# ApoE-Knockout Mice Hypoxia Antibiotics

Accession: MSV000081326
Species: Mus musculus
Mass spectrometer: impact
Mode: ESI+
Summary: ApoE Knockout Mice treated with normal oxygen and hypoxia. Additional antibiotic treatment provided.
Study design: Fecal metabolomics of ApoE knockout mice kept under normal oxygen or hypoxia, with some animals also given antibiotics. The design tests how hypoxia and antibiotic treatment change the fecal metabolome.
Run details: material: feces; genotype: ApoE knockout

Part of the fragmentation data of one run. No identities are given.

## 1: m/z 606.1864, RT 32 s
113.021 4
126.080 9
128.045 15
137.074 4
141.018 6
144.072 4
159.030 10
172.072 100
173.075 14
217.119 12
348.103 85
349.105 10
350.113 7
351.110 4

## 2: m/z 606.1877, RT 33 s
103.038 3
113.023 3
126.058 4
126.079 12
128.043 17
141.019 7
154.063 3
159.029 5
172.072 100
173.074 6
204.089 4
217.117 5
348.103 71
349.106 11

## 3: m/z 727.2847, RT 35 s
126.056 24
138.054 22
167.033 60
179.036 21
186.074 26
197.044 25
204.087 69
215.055 19
217.119 70
256.084 23
274.091 100
292.103 40
300.156 19
506.242 50

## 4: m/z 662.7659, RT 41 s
121.029 23
138.054 18
167.035 36
168.064 17
179.034 19
186.076 26
189.123 20
197.045 45
204.087 49
270.144 24
274.093 100
275.097 17
292.103 25
377.201 20

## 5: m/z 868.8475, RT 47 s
138.056 10
167.034 20
186.075 11
197.045 17
199.108 12
204.087 17
217.119 11
274.091 100
292.102 28
555.239 24
573.250 26
603.299 19
789.359 30
790.361 12

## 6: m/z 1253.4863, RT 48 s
186.076 28
204.087 100
274.092 78
292.103 59
306.165 43
366.136 21
495.182 55
496.181 14
509.247 23
657.234 13
800.339 21
801.343 14
948.327 19
1253.486 16

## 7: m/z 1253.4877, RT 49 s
186.076 27
189.088 17
204.087 100
274.092 69
292.103 57
306.165 41
366.139 16
495.182 52
496.185 17
509.244 24
657.232 18
800.338 24
948.329 14
1253.485 15

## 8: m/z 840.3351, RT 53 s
138.054 24
167.034 31
179.034 16
186.074 22
197.044 32
204.085 29
217.118 31
274.092 100
292.103 41
498.217 20
516.228 16
622.034 14
732.335 57
733.341 26

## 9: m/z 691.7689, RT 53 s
121.029 24
126.054 19
138.054 21
167.034 33
179.034 22
197.045 43
201.123 30
204.087 48
219.135 18
232.084 19
274.092 100
292.102 34
300.118 18
435.208 35

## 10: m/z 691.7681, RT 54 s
121.028 20
126.055 30
167.034 29
186.077 13
196.060 15
197.045 36
201.127 16
204.087 22
217.117 13
219.131 28
232.082 13
274.092 100
292.102 23
435.205 18

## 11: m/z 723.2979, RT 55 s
126.055 26
138.056 31
151.040 35
168.067 36
181.100 24
186.077 55
197.045 37
199.110 37
204.087 69
217.118 42
274.091 100
275.092 34
555.236 33
573.249 43

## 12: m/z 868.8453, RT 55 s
167.034 17
179.035 13
186.076 14
197.045 15
217.119 16
256.081 12
274.092 100
275.097 17
292.102 40
318.168 15
555.244 25
573.252 28
789.360 25
790.361 13

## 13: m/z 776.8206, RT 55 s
121.028 10
138.054 15
167.034 21
197.044 29
204.086 37
274.091 100
275.094 14
292.104 23
399.186 15
488.274 14
498.257 14
516.264 23
605.312 29
606.316 14

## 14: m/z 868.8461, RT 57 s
138.054 10
167.034 28
186.076 12
197.044 21
204.086 20
217.119 15
256.083 14
274.092 100
275.094 13
292.103 32
555.241 27
573.249 21
603.300 13
789.361 25

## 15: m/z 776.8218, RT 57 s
138.055 13
167.034 33
179.036 24
197.044 12
201.125 14
204.087 21
215.057 17
274.093 100
275.097 13
292.103 37
399.188 17
417.194 15
516.265 27
605.310 26

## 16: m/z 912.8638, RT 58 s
167.036 12
197.045 11
204.087 23
217.120 11
256.081 9
274.092 100
275.095 9
292.102 35
366.142 8
603.299 7
642.268 9
660.281 20
661.283 9
876.394 25

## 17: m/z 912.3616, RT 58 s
167.034 21
186.078 11
197.045 28
204.086 27
215.054 15
256.082 19
274.092 100
275.096 20
292.103 38
603.295 16
642.275 23
643.275 11
660.283 23
876.393 28

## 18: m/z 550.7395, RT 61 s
121.030 19
126.054 22
168.065 13
179.034 12
197.046 47
204.089 21
212.101 15
214.069 12
215.140 100
216.138 16
230.117 14
274.092 35
292.101 24
426.235 15

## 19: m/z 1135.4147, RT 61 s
138.055 39
167.034 14
168.065 31
186.077 12
197.045 15
204.087 100
214.071 9
274.091 91
275.095 12
292.102 47
366.139 61
528.193 17
657.235 26
658.236 11

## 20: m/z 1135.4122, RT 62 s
138.055 29
167.035 12
168.065 34
186.076 27
204.087 92
205.090 15
274.094 100
292.103 49
293.106 13
366.138 65
367.140 12
528.192 13
657.228 27
1077.417 13

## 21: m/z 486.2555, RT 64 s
103.056 10
108.050 9
110.074 16
122.060 12
130.082 10
131.118 27
132.075 9
152.160 9
178.130 10
233.051 10
241.084 10
242.118 9
245.113 100
481.103 9

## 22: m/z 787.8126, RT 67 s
121.027 22
167.035 37
168.035 17
178.047 16
179.034 25
196.058 17
197.042 28
238.072 20
256.084 17
274.092 100
292.101 31
498.254 16
516.268 19
627.293 18

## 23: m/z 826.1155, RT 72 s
144.075 4
146.062 4
159.088 5
170.062 5
188.071 50
189.075 10
204.085 5
205.099 12
206.102 6
274.089 3
540.014 5
557.991 4
622.028 100
623.031 14

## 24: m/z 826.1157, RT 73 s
92.056 3
126.057 4
146.062 6
159.090 4
186.077 4
188.072 46
189.075 6
199.109 4
204.086 6
205.099 12
274.090 3
622.029 100
622.205 3
623.030 12

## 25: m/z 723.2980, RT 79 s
121.028 17
161.090 20
167.032 19
186.076 18
197.046 22
199.109 23
214.077 17
256.082 17
274.092 100
318.161 18
556.239 21
573.240 18
603.300 19
621.986 17

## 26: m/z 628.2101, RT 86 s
106.066 44
147.094 20
151.087 29
160.043 33
174.060 41
175.087 36
189.069 39
191.087 30
209.093 22
261.102 19
307.110 80
308.115 23
324.136 100
325.141 31

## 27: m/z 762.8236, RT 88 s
121.029 19
167.033 35
179.033 19
186.078 25
189.125 18
197.044 20
201.122 20
204.087 29
256.081 24
274.092 100
275.091 21
292.104 40
460.239 25
577.317 27

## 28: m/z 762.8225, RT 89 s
126.056 18
166.054 21
167.033 28
179.038 19
197.046 16
204.089 28
274.093 100
275.100 21
292.105 18
324.140 18
442.228 21
460.236 26
577.316 44
578.322 20

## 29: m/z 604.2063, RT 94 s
106.064 74
147.094 32
151.089 32
160.045 27
174.060 42
175.087 37
189.067 37
191.085 38
261.103 20
279.116 23
307.111 71
324.138 100
325.138 25
368.128 21

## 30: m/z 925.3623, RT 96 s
174.058 11
175.087 12
186.076 13
204.087 25
274.092 32
292.102 24
306.165 13
307.110 37
324.137 100
325.140 22
368.126 29
495.183 14
534.276 52
535.278 13

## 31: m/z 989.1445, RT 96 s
160.042 14
174.057 13
175.086 16
186.077 14
204.087 21
274.093 19
279.115 9
292.104 10
307.110 34
308.115 10
324.137 100
325.141 16
368.127 31
534.278 19

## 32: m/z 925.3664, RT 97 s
138.056 31
160.041 23
175.086 26
186.078 23
204.088 72
217.120 36
274.093 59
292.103 30
307.114 34
324.140 100
366.142 36
368.128 35
534.275 52
535.274 28

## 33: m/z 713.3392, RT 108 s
106.065 53
126.055 43
160.044 37
167.034 52
174.055 46
183.149 39
186.077 50
192.047 47
197.045 45
204.086 50
211.144 37
274.092 100
350.117 43
656.357 54

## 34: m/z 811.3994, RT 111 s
126.055 26
138.055 15
144.066 19
167.034 31
186.077 35
197.045 23
204.087 55
211.145 13
215.139 25
256.081 13
274.092 100
275.095 15
292.102 26
751.432 29

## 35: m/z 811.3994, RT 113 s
126.054 27
138.055 16
144.066 17
167.034 24
186.076 36
197.046 21
204.087 52
211.144 16
215.140 27
274.092 100
292.103 25
308.195 12
751.433 21
752.437 11

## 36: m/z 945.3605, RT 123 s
114.038 2
160.043 100
161.046 5
162.039 3
191.082 12
337.251 3
350.116 43
351.119 8
352.115 2
462.266 18
463.269 6
478.261 3
480.276 8
498.287 5

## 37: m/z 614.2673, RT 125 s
126.022 12
208.064 10
209.134 4
213.164 6
227.143 8
319.240 12
337.252 35
338.255 10
462.267 100
463.270 25
464.268 7
480.277 16
481.277 5
498.286 5

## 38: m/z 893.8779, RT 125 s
126.021 5
208.064 3
319.243 8
337.252 22
338.254 7
462.266 100
463.269 35
464.268 9
480.276 44
481.279 13
482.279 3
498.286 22
499.288 8
516.297 4

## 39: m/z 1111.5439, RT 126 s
126.024 7
337.252 20
338.252 6
462.266 84
463.269 18
464.263 6
480.276 100
481.281 27
482.277 7
498.287 34
499.287 12
500.291 5
516.296 10
1032.589 7

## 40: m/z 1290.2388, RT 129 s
126.022 9
355.261 4
462.266 24
463.268 7
480.277 100
481.279 39
482.278 13
496.271 5
498.287 27
499.289 8
516.297 8
1031.586 20
1032.591 12
1033.592 6

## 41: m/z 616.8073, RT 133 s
136.073 53
169.140 48
207.114 100
211.143 41
235.112 57
337.250 39
374.206 39
393.969 46
413.968 43
475.992 39
477.996 61
538.333 65
540.004 86
558.021 65

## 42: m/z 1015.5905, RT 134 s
126.023 4
319.243 4
337.252 22
338.253 8
462.266 100
463.269 30
464.273 10
480.276 48
481.278 15
482.280 5
496.278 3
498.286 23
499.288 8
516.297 11

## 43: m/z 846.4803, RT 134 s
126.022 5
227.143 6
267.175 9
313.179 3
319.241 6
331.189 5
337.253 27
338.256 7
462.267 100
463.269 31
464.267 8
480.276 26
481.280 9
498.285 9

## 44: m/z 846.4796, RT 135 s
126.021 6
227.146 4
267.177 10
319.237 5
331.192 6
337.250 23
338.256 7
462.266 100
463.269 31
464.268 10
480.277 32
481.277 7
498.286 10
516.300 4

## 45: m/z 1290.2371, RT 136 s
337.254 10
462.267 100
463.268 26
464.268 12
480.276 51
481.281 17
482.273 8
498.287 52
499.294 17
516.297 27
517.302 9
1031.586 29
1032.595 12
1033.592 11

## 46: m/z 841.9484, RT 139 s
137.077 15
192.104 17
215.140 26
230.082 16
237.121 15
247.107 57
261.124 33
265.115 54
360.192 100
361.192 20
374.206 15
378.201 35
464.274 16
491.278 19

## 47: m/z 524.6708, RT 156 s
106.065 39
114.037 42
146.059 11
160.043 100
161.047 13
163.087 16
165.092 12
173.071 18
197.080 14
201.065 28
213.067 13
217.064 15
259.071 23
333.090 45

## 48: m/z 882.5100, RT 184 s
104.107 20
184.074 55
185.077 3
450.298 8
451.301 2
468.308 100
469.311 22
470.312 3

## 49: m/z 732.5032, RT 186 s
184.074 24
185.079 3
264.273 2
270.274 4
282.279 27
283.284 9
300.290 31
301.295 4
318.300 100
318.373 2
319.302 29
320.307 4
431.224 2

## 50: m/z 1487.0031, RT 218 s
104.107 8
184.074 9
478.330 2
496.341 100
497.344 24
498.346 4
599.439 3
991.671 48
992.675 26
993.679 8

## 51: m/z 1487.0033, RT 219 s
104.107 10
184.074 11
478.329 4
496.340 100
497.343 25
498.344 6
510.355 3
599.436 5
991.672 40
992.674 23
993.675 7
994.668 2

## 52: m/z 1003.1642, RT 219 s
104.107 47
105.110 5
184.074 41
459.249 27
460.250 8
478.330 6
496.340 100
497.342 29
498.347 6
508.346 7
518.321 83
519.326 26
520.333 5
991.669 12

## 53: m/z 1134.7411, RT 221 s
104.108 25
184.074 43
185.077 2
313.268 3
459.246 3
478.326 7
485.265 2
496.223 3
496.339 100
497.342 28
498.345 3
518.321 6
544.330 3
545.338 3

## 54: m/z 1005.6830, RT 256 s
86.101 8
104.106 17
125.005 7
125.069 7
184.074 69
270.114 7
341.290 7
380.041 7
487.280 8
506.365 14
524.370 100
525.377 48
526.293 11
526.386 8

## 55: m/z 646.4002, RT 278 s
165.090 3
199.022 13
468.354 2
469.364 100
470.368 34
471.372 6
627.386 2
646.401 7

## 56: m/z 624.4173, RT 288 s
165.092 39
166.094 4
289.944 2
351.959 3
393.971 6
413.977 2
415.972 2
455.990 4
475.993 3
477.988 6
540.006 13
541.008 2
558.016 5
622.029 100

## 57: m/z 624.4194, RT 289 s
165.091 25
166.095 4
331.954 3
351.960 2
393.972 5
413.980 3
415.974 4
455.988 2
475.993 3
477.989 8
540.007 16
541.009 2
558.018 6
622.029 100

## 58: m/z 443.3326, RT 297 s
77.038 3
112.997 4
149.136 3
156.958 3
161.000 4
165.092 12
176.990 2
185.895 3
208.919 3
211.144 4
261.130 3
286.170 3
341.178 4
443.332 100

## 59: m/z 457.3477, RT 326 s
109.069 7
179.070 6
184.894 5
261.134 9
287.144 6
408.249 6
450.414 6
457.349 100

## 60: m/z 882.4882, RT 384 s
104.106 7
123.114 5
184.078 7
253.183 5
283.021 7
305.980 100
306.981 11
307.982 5
322.005 6
542.256 5
564.274 5
880.419 5
880.481 8
882.490 21

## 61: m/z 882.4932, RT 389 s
104.104 6
146.981 5
177.114 5
184.077 5
193.111 5
303.991 6
305.980 100
306.939 7
306.979 12
322.001 5
576.500 5
626.228 4
880.480 7
882.487 14

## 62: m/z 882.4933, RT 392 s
102.092 7
104.110 9
117.087 9
135.115 7
183.005 7
266.246 7
267.996 7
305.982 100
306.984 27
307.973 9
389.211 7
577.516 12
869.487 7
882.488 22

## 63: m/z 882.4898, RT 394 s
104.106 7
123.114 6
246.904 8
251.102 6
284.001 10
303.984 6
305.979 100
306.985 31
307.957 6
307.983 9
578.520 6
626.256 7
880.478 10
882.484 14

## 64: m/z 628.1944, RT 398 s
167.055 14
223.064 60
224.066 13
225.043 34
281.052 15
285.010 37
299.062 76
303.020 22
355.070 100
356.069 43
357.068 24
359.027 31
371.103 16
373.081 17

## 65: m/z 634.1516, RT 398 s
223.061 36
225.057 35
227.041 42
281.048 30
285.011 28
287.015 36
299.064 31
301.049 26
356.072 53
357.065 38
358.071 60
360.019 51
361.025 36
634.153 100

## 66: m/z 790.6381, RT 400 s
125.001 4
133.063 8
184.074 100
185.077 15
186.078 5
264.270 5
282.280 5
300.289 6
520.331 4
550.313 4
592.565 4
610.572 15
611.570 8
619.429 3

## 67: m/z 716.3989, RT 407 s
117.072 10
117.094 13
119.085 55
120.088 13
133.067 26
184.075 100
198.041 10
210.058 10
251.111 11
263.111 10
267.079 10
271.130 10
303.178 15
573.486 15

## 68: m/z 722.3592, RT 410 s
115.076 20
119.084 22
140.081 11
160.049 9
177.169 9
184.074 51
185.072 9
268.118 10
284.173 11
383.220 9
551.346 9
685.437 18
706.110 9
722.359 100

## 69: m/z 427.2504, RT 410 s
164.986 49
165.093 45
180.984 39
194.996 42
197.012 33
198.990 44
213.007 77
214.989 42
217.002 52
229.002 48
231.019 72
232.998 100
247.013 90
427.248 33

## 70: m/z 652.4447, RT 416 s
109.109 5
121.105 4
136.080 4
145.070 4
178.122 4
218.154 100
219.159 15
297.254 4
357.174 4
435.300 71
436.303 38
437.304 8
586.495 3
650.444 5

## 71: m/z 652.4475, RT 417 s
79.041 3
178.125 3
218.154 100
219.122 3
219.160 19
220.160 4
252.271 3
258.181 3
264.269 7
435.182 3
435.300 77
436.303 31
437.302 6
649.439 6

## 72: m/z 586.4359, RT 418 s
264.269 8
283.246 8
307.049 9
362.184 13
363.187 10
418.246 20
419.251 10
474.312 100
475.317 25
476.333 14
477.346 8
530.373 33
531.380 9
558.009 15

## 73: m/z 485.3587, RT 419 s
95.084 8
133.090 9
226.058 8
284.824 7
384.172 11
483.329 9
485.356 100

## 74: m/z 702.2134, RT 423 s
167.055 19
223.064 43
225.045 27
281.050 11
285.009 30
299.061 64
300.061 24
355.071 100
356.070 43
357.069 21
359.028 39
360.028 14
371.101 16
373.082 19

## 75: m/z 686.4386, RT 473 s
117.094 5
184.071 5
273.068 4
282.255 4
282.295 4
397.271 5
405.117 5
440.161 4
497.276 7
655.388 4
667.582 4
684.457 5
684.720 5
686.440 100

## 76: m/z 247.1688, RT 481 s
51.993 7
107.061 27
108.043 9
124.087 100
125.090 14
148.050 6
148.090 34
149.066 7
149.094 7
159.091 6
165.119 15
189.114 8
190.090 5
